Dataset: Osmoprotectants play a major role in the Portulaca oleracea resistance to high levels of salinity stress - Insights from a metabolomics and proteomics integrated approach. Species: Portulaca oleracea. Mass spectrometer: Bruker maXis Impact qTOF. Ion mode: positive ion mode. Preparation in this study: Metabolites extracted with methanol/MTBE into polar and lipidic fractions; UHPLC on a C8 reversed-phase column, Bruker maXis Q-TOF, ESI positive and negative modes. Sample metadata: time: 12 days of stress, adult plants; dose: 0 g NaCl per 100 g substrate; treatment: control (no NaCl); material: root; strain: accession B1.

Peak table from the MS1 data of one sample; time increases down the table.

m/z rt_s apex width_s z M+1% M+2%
461.4 1086 1.0e3 106 - - -
855.7 1086 9.5e2 24 - - -
691.6 1086 8.4e2 33 - - -
307.2 1086 2.1e3 3 - - -
838.8 1086 1.5e3 21 1 65 -
301.1 1086 1.2e3 10 - - -
369.3 1086 1.0e3 13 - - -
489.8 1086 8.7e2 9 - - -
327.2 1087 1.5e3 5 - - -
797.9 1087 9.8e2 2 - - -
687.6 1087 1.1e3 27 - - -
897.7 1087 9.7e2 6 - - -
362.9 1088 1.7e3 3 - - -
293.2 1088 1.2e3 28 - - -
986.9 1088 9.8e2 15 - - -
965.8 1088 8.7e2 6 - - -
778.2 1088 1.0e3 13 - - -
458.3 1088 9.7e2 6 - - -
430.9 1088 8.8e2 11 - - -
388.2 1088 8.5e2 5 - - -
961.9 1089 1.3e3 22 1 44 -
441.3 1089 9.5e2 10 - - -
700.8 1089 8.8e2 14 - - -
649.7 1089 1.2e3 15 - - -
410.4 1089 9.2e2 8 - - -
868.1 1089 8.6e2 11 - - -
777.9 1089 8.4e2 3 - - -
409.4 1090 1.7e3 4 - - -
923.0 1090 8.7e2 9 - - -
470.3 1090 8.4e2 16 - - -
859.7 1091 9.8e2 13 - - -
885.7 1091 8.2e2 14 - - -
294.9 1092 2.5e3 10 - - -
327.2 1092 1.6e3 5 - - -
923.0 1092 9.4e2 3 - - -
642.8 1092 8.2e2 5 - - -
433.3 1092 8.1e2 7 - - -
367.1 1092 9.9e2 3 - - -
623.0 1092 9.1e2 20 - - -
928.8 1093 1.2e3 11 - - -
